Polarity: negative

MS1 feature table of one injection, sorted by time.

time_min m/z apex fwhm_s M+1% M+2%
6.00 578.034 4.1e1 6 - -
6.00 969.236 3.4e1 5 - -
6.00 496.096 3.1e1 7 - -
6.00 476.625 2.7e1 4 - -
6.00 558.048 1.5e1 5 - -
6.00 548.040 2.7e1 7 - -
6.00 691.948 2.7e1 3 - -
6.00 226.875 1.8e1 4 - -
6.00 646.955 1.1e1 5 - -
6.00 600.028 6.1e0 3 - -
6.00 112.986 5.1e0 4 - -
6.01 532.023 4.2e1 5 - -
6.01 481.123 3.0e1 6 - -
6.01 428.105 2.9e1 6 - -
6.01 341.105 2.9e1 4 - -
6.01 152.896 2.4e1 8 - -
6.01 625.017 1.7e1 5 - -
6.01 487.112 1.5e1 7 - -
6.01 1313.457 8.1e0 6 - -
6.01 719.944 7.1e0 6 - -
6.02 115.919 1.7e1 7 - -
6.02 100.932 1.2e1 3 - -
6.02 692.980 1.1e1 4 - -
6.03 573.029 2.3e1 2 - -
6.03 566.010 6.2e0 4 - -
6.03 563.341 4.1e0 6 - -
6.04 371.114 3.0e1 7 - -
6.04 146.940 1.1e1 5 - -
6.04 821.348 1.0e1 6 - -
6.04 431.139 9.5e0 4 - -
6.05 544.091 2.2e1 3 - -
6.05 448.074 1.3e1 2 - -
6.05 579.031 1.2e1 5 - -
6.05 519.093 1.0e1 7 - -
6.05 521.326 2.4e1 6 - -
6.06 430.118 4.2e1 7 - -
6.06 115.923 1.6e1 5 - -
6.08 563.024 1.1e1 3 - -
6.12 103.923 1.5e1 5 - -
6.12 100.936 7.9e0 5 - -
6.12 765.360 7.1e0 7 - -
6.12 1003.349 6.6e0 9 - -
6.12 790.263 5.1e0 8 - -
6.13 429.180 2.1e1 5 - -
6.13 678.115 7.1e0 5 - -
6.14 521.333 2.7e1 4 - -
6.14 174.881 1.2e1 4 - -
6.14 619.342 1.1e1 5 - -
6.14 235.923 7.1e0 2 - -
6.15 178.977 9.8e0 10 - -
6.15 145.931 9.1e0 7 - -
6.16 690.090 1.7e1 7 - -
6.16 127.875 7.5e0 4 - -
6.16 136.887 4.1e0 4 - -
6.17 134.989 1.2e1 5 - -
6.18 171.097 8.8e0 4 - -
6.19 821.331 3.6e1 3 - -
6.19 183.016 1.6e1 6 - -
6.19 190.931 9.2e0 7 - -
6.20 691.112 2.1e1 5 - -
6.20 736.091 1.4e1 5 - -
6.20 223.062 1.2e1 3 - -
6.20 837.317 9.1e0 4 - -
6.20 114.951 4.1e0 5 - -
6.21 693.087 9.1e0 3 - -
6.22 112.985 6.1e0 6 - -
6.23 115.919 2.0e1 10 - -
6.23 694.067 3.0e0 5 - -
6.24 122.898 6.9e0 4 - -
6.25 577.324 1.0e1 3 - -
6.25 190.877 5.1e0 4 - -
6.26 593.176 2.1e1 3 - -
6.26 559.296 9.1e0 4 - -
6.27 677.144 2.3e1 4 - -
6.27 117.933 1.2e1 4 - -
6.27 133.011 7.1e0 4 - -
6.28 103.918 1.3e1 19 - -
6.29 183.019 1.9e1 8 - -
6.29 134.892 8.1e0 4 - -
6.29 633.250 4.1e0 4 - -
6.30 145.937 9.1e0 6 - -
6.32 136.897 7.0e0 5 - -
6.33 572.239 1.2e1 5 - -
6.33 125.877 1.9e1 4 - -
6.33 134.985 1.1e1 4 - -
6.34 162.981 9.8e0 8 - -
6.34 127.870 6.1e0 4 - -
6.35 115.919 1.8e1 6 - -
6.36 179.109 3.4e1 8 - -
6.36 174.876 1.1e1 10 - -
6.36 647.318 4.1e0 5 - -
6.36 123.903 4.1e0 3 - -
6.37 135.119 1.2e1 4 - -
6.38 144.921 5.1e0 3 - -
6.38 206.972 2.0e1 12 - -
6.38 691.263 1.0e1 2 - -
6.38 593.179 9.1e0 3 - -
6.38 440.034 6.1e0 5 - -
6.38 146.906 3.2e0 5 - -
6.39 134.894 8.1e0 6 - -
6.40 117.929 1.5e1 9 - -
6.40 545.339 7.1e0 5 - -
6.42 122.894 5.1e0 5 - -
6.43 146.939 1.6e1 5 - -
6.43 218.873 9.1e0 4 - -
6.43 104.932 5.1e0 3 - -
6.43 577.309 4.1e0 4 - -
6.44 162.930 4.1e0 4 - -
6.45 100.934 1.5e1 9 - -
6.46 114.938 7.1e0 8 - -
6.47 145.933 1.3e1 9 - -
6.47 675.224 6.1e0 3 - -
6.48 115.921 2.4e1 7 - -
6.49 160.836 6.2e0 5 - -
6.49 102.950 2.6e1 23 - -
6.49 134.989 1.0e1 14 - -
6.49 218.868 8.1e0 4 - -
6.49 447.180 6.1e0 2 - -
6.51 103.920 1.5e1 4 - -
6.51 165.907 6.4e0 5 - -
6.51 619.318 6.1e0 3 - -
6.52 128.927 3.0e0 4 - -
6.53 492.111 1.4e1 5 - -
6.53 173.871 1.1e1 4 - -
6.53 137.901 6.1e0 3 - -
6.54 478.131 4.2e1 4 - -
6.54 117.928 1.7e1 9 - -
6.54 100.932 1.7e1 7 - -
6.55 101.943 5.9e0 5 - -
6.55 118.991 9.1e0 5 - -
6.57 603.335 1.9e1 4 - -
6.57 146.937 1.6e1 4 - -
6.57 125.870 1.1e1 4 - -
6.58 503.321 6.1e0 6 - -
6.59 118.934 5.1e0 6 - -
6.60 118.995 1.0e1 3 - -
6.60 751.422 9.2e0 5 - -
6.60 160.840 5.1e0 3 - -
6.60 103.922 1.6e1 3 - -
6.60 178.978 1.1e1 6 - -
6.61 183.017 1.3e1 3 - -
6.64 215.871 6.1e0 4 - -
6.65 561.329 1.1e1 4 - -
6.66 146.943 1.6e1 6 - -
6.66 103.927 1.0e1 4 - -
6.66 145.931 9.1e0 4 - -
6.66 438.023 7.1e0 3 - -
6.67 471.188 1.3e1 3 - -
6.67 619.343 7.1e0 6 - -
6.67 135.901 6.9e0 11 - -
6.67 136.903 6.1e0 4 - -
6.68 206.974 2.1e1 7 - -
6.68 603.331 1.6e1 8 - -
6.69 125.930 1.0e1 4 - -
6.69 134.895 7.7e0 6 - -
6.70 100.931 1.3e1 4 - -
6.70 344.868 5.1e0 5 - -
6.70 448.078 4.1e0 5 - -
6.71 492.104 1.0e1 10 - -
6.71 183.013 1.0e1 4 - -
6.71 178.973 7.9e0 3 - -
6.71 162.841 6.1e0 5 - -
6.72 101.936 4.1e0 3 - -
6.74 134.991 1.4e1 4 - -
6.76 262.853 1.2e1 8 - -
6.77 157.867 5.1e0 5 - -
6.77 125.877 2.2e1 4 - -
6.79 444.140 3.9e1 9 - -
6.81 178.978 8.5e0 4 - -
6.82 144.924 9.1e0 7 - -
6.82 783.216 3.0e0 4 - -
6.82 677.134 1.4e1 4 - -
6.82 100.935 1.3e1 4 - -
6.83 117.928 1.6e1 7 - -
6.84 162.987 1.2e1 7 - -
6.85 183.018 1.4e1 5 - -
6.86 102.948 3.5e1 4 - -
6.86 162.835 6.1e0 6 - -
6.87 215.870 6.1e0 3 - -
6.88 206.975 2.4e1 7 - -
6.88 112.987 7.1e0 15 - -
6.90 178.977 1.4e1 2 - -
6.92 444.143 2.4e1 2 - -
6.92 173.871 1.1e1 10 - -
6.93 117.927 1.4e1 6 - -
6.93 187.855 5.1e0 3 - -
6.94 102.946 2.0e1 4 - -
6.96 134.987 9.1e0 2 - -
6.97 146.938 1.4e1 11 - -
6.98 137.010 3.8e1 15 - -
6.98 118.993 9.1e0 11 - -
6.99 102.951 2.7e1 8 - -
6.99 145.930 9.1e0 4 - -
7.02 677.147 9.1e0 4 - -
7.02 172.871 6.6e0 10 - -
7.04 563.329 7.1e0 3 - -
7.04 797.329 5.1e0 6 - -
7.06 145.934 1.2e1 4 - -
7.06 162.937 3.0e0 5 - -
7.07 160.849 1.0e1 6 - -
7.08 136.896 6.1e0 4 - -
7.09 100.933 2.3e1 14 - -
7.12 173.875 1.3e1 5 - -
7.14 136.920 4.1e0 3 - -
7.15 162.984 1.6e1 8 - -
7.15 161.851 5.1e0 5 - -
7.15 601.304 5.1e0 4 - -
7.15 206.972 2.4e1 7 - -
7.16 127.870 1.7e1 14 - -
7.16 103.918 1.1e1 4 - -
7.17 157.861 8.1e0 4 - -
7.17 135.903 7.1e0 4 - -
7.17 170.873 6.0e0 5 - -
7.18 677.157 8.1e0 3 - -
7.18 159.863 5.1e0 3 - -
7.19 159.891 7.1e0 4 - -
7.20 174.879 1.1e1 11 - -
7.20 124.894 7.1e0 4 - -
7.21 144.921 1.2e1 9 - -
7.21 178.983 1.2e1 10 - -
7.21 114.935 8.1e0 7 - -
7.22 183.021 1.2e1 4 - -
7.22 161.870 5.1e0 4 - -
7.24 102.949 2.9e1 16 - -
7.24 563.337 5.1e0 7 - -
7.25 118.995 8.1e0 8 - -
7.26 162.843 5.1e0 3 - -
7.26 137.899 5.1e0 4 - -
7.27 160.845 1.1e1 5 - -
7.27 677.120 5.1e0 5 - -
7.27 176.833 3.0e0 4 - -
7.28 112.985 6.5e0 9 - -
7.28 182.881 4.1e0 4 - -
7.30 125.875 2.4e1 5 - -
7.30 134.990 1.2e1 10 - -
7.30 197.813 6.3e0 3 - -
7.31 117.934 1.5e1 3 - -
7.31 262.861 1.1e1 6 - -
7.31 102.951 2.7e1 11 - -
7.32 141.863 4.1e0 4 - -
7.33 677.132 6.9e0 4 - -
7.34 127.874 1.7e1 5 - -
7.34 183.016 1.5e1 6 - -
7.35 178.974 1.5e1 4 - -
7.35 144.930 1.1e1 4 - -
7.35 125.930 9.5e0 6 - -
7.37 135.898 6.6e0 4 - -
7.37 218.871 1.3e1 7 - -
7.37 173.875 1.1e1 6 - -
7.38 117.933 1.6e1 3 - -
7.38 162.844 7.1e0 5 - -
7.39 125.869 1.7e1 4 - -
7.40 242.176 2.4e1 9 - -
7.40 146.939 2.1e1 20 - -
7.40 134.988 1.5e1 2 - -
7.42 118.934 7.5e0 4 - -
7.43 117.929 2.0e1 7 - -
7.43 272.795 5.1e0 4 - -
7.45 173.876 1.8e1 6 - -
7.45 225.894 6.1e0 5 - -
7.46 145.927 8.9e0 4 - -
7.47 205.843 4.1e0 8 - -
7.48 206.971 2.3e1 5 - -
7.48 118.993 1.5e1 3 - -
7.48 144.916 1.4e1 6 - -
7.48 123.899 9.3e0 5 - -
7.48 101.925 5.3e0 5 - -
7.48 100.930 2.0e1 6 - -
7.48 141.868 9.1e0 5 - -
7.48 476.094 9.1e0 8 - -
7.49 134.894 1.2e1 4 - -
7.49 215.868 7.1e0 6 - -
7.49 135.895 6.1e0 3 - -
7.51 262.865 1.3e1 4 - -
7.53 174.874 1.3e1 3 - -
7.53 145.932 1.1e1 3 - -
7.53 114.931 8.1e0 4 - -
7.53 171.938 4.3e0 6 - -
7.53 101.935 6.1e0 5 - -
7.54 134.986 1.6e1 5 - -
7.54 103.923 1.6e1 6 - -
7.55 137.010 3.8e1 8 - -
7.55 125.931 5.9e0 3 - -
7.55 577.074 3.0e0 3 - -
7.56 172.876 7.1e0 6 - -
7.56 118.945 6.1e0 4 - -
7.58 162.983 1.2e1 4 - -
7.59 178.979 1.3e1 11 - -
7.59 100.933 2.1e1 15 - -
7.59 118.989 9.7e0 3 - -
7.59 587.343 5.8e0 3 - -
7.60 114.935 9.1e0 4 - -
7.61 127.869 2.2e1 4 - -
7.61 172.828 5.7e0 4 - -
7.62 123.904 1.0e1 5 - -
7.62 134.988 1.0e1 3 - -
7.62 103.916 1.0e1 4 - -
7.63 162.837 9.1e0 7 - -
7.63 118.996 8.1e0 4 - -
7.64 125.876 2.8e1 6 - -
7.64 170.836 8.1e0 8 - -
7.64 127.872 1.5e1 4 - -
7.64 174.875 7.4e0 4 - -
7.65 157.868 8.2e0 3 - -
7.66 206.977 2.0e1 5 - -
7.66 128.934 6.1e0 5 - -
7.67 178.976 1.3e1 4 - -
7.67 101.939 1.2e1 7 - -
7.68 117.928 1.8e1 3 - -
7.68 183.013 1.6e1 7 - -
7.68 146.936 1.2e1 6 - -
7.68 469.783 5.1e0 4 - -
7.68 555.295 5.1e0 5 - -
7.68 128.880 3.9e0 5 - -
7.69 145.929 1.0e1 7 - -
7.69 112.982 6.1e0 4 - -
7.69 125.930 6.1e0 3 - -
7.70 157.871 9.1e0 5 - -
7.71 125.872 2.4e1 12 - -
7.72 137.007 3.8e1 7 - -
7.72 170.832 1.1e1 4 - -
7.72 103.916 9.4e0 3 - -
7.73 164.905 4.1e0 5 - -
7.74 125.927 1.2e1 3 - -
7.74 122.897 9.7e0 3 - -
7.75 145.937 8.5e0 4 - -
7.75 225.902 8.1e0 5 - -
7.75 162.986 1.0e1 3 - -
7.75 161.858 9.1e0 4 - -
7.75 143.994 3.4e0 5 - -
7.76 125.931 1.2e1 4 - -
7.76 218.873 1.0e1 4 - -
7.76 160.843 1.0e1 3 - -
7.76 136.893 6.1e0 3 - -
7.77 183.014 1.6e1 2 - -
7.77 378.782 7.1e0 5 - -
7.78 102.949 2.7e1 24 - -
7.78 146.938 1.9e1 7 - -
7.78 215.870 9.1e0 3 - -
7.79 171.902 6.6e0 6 - -
7.81 141.868 6.0e0 4 - -
7.81 137.010 3.4e1 8 - -
7.81 134.895 1.3e1 12 - -
7.81 190.930 5.5e0 6 - -
7.83 115.921 3.5e1 50 - -
7.83 100.932 2.1e1 3 - -
7.83 159.890 3.0e0 2 - -
7.84 562.103 1.2e1 6 - -
7.84 476.095 6.1e0 7 - -
7.85 110.953 2.0e0 7 - -
7.86 125.876 3.0e1 7 - -
7.86 206.973 1.8e1 8 - -
7.86 173.869 1.4e1 7 - -
7.86 103.921 1.7e1 13 - -
7.86 127.865 1.2e1 5 - -
7.86 145.930 1.1e1 5 - -
7.87 216.851 5.1e0 4 - -
7.88 207.835 1.0e1 5 - -
7.88 160.844 9.1e0 4 - -
7.88 162.933 5.1e0 3 - -
7.88 123.906 4.9e0 8 - -
7.88 197.813 4.1e0 5 - -
7.88 263.871 4.1e0 5 - -
7.89 126.933 3.0e0 3 - -
7.90 137.007 3.4e1 10 - -
7.90 122.899 9.0e0 6 - -
7.90 147.896 4.1e0 3 - -
7.91 144.918 1.2e1 7 - -
7.91 118.991 1.1e1 7 - -
7.91 476.095 6.1e0 7 - -
7.92 205.848 5.1e0 5 - -
7.92 153.868 4.1e0 6 - -
7.92 100.933 2.2e1 6 - -
7.92 114.935 1.1e1 5 - -
7.92 171.937 5.1e0 4 - -
7.94 178.981 1.3e1 4 - -
7.95 405.269 8.1e0 4 - -
7.96 146.937 1.4e1 9 - -
7.97 161.864 6.1e0 7 - -
7.97 229.015 4.1e0 2 - -
7.97 125.874 2.7e1 4 - -
7.97 117.929 1.9e1 5 - -
7.97 183.017 1.7e1 11 - -
7.97 161.871 8.1e0 5 - -
7.99 562.102 4.4e1 10 - -
7.99 563.109 3.1e1 6 43 -
7.99 101.940 8.0e0 5 - -
8.00 143.869 5.2e0 3 - -
8.01 118.990 9.9e0 4 - -
8.02 137.010 4.1e1 15 - -
8.02 534.111 1.6e1 3 - -
8.03 134.893 1.3e1 8 - -
8.03 174.831 3.0e0 3 - -
8.04 178.974 1.0e1 3 - -
8.05 125.875 3.3e1 39 - -
8.07 206.972 2.5e1 5 - -
8.07 103.923 1.8e1 12 - -
8.08 517.116 1.1e1 4 - -
8.08 144.923 1.1e1 5 - -
8.08 160.844 1.1e1 8 - -
